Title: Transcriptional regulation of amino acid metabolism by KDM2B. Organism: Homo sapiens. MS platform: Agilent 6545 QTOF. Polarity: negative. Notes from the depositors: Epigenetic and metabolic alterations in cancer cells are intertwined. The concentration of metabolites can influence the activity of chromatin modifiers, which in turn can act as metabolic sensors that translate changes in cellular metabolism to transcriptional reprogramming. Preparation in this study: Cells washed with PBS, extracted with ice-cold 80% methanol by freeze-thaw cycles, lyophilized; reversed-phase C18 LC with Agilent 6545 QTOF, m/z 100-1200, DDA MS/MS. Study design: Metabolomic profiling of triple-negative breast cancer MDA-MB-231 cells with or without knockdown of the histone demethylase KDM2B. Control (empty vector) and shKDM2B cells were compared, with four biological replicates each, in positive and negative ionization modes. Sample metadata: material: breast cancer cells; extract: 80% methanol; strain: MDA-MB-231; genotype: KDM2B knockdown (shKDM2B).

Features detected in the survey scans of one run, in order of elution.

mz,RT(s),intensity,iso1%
151.0214,1470,3.6e4,-
190.9276,1474,1.3e5,-
190.9277,1489,1.3e5,-
151.0598,1523,3.4e4,-
190.9274,1555,1.2e5,-
190.9274,1557,1.2e5,-
151.0598,1566,3.4e4,-
190.9969,1572,1.2e5,-
190.9276,1574,1.2e5,-
174.0081,1603,6.0e4,-
174.0081,1613,6.2e4,-
174.0446,1631,6.9e4,-
190.9275,1652,1.3e5,-
190.9969,1676,1.2e5,-
151.0598,1687,3.4e4,-
174.0446,1688,7.6e4,-
190.9275,1693,1.2e5,-
190.9968,1722,1.1e5,-
190.9970,1727,1.2e5,-
190.9274,1729,1.2e5,-
190.9273,1741,1.2e5,-
190.9275,1753,1.2e5,-
151.0598,1762,3.5e4,-
190.9275,1763,1.1e5,-
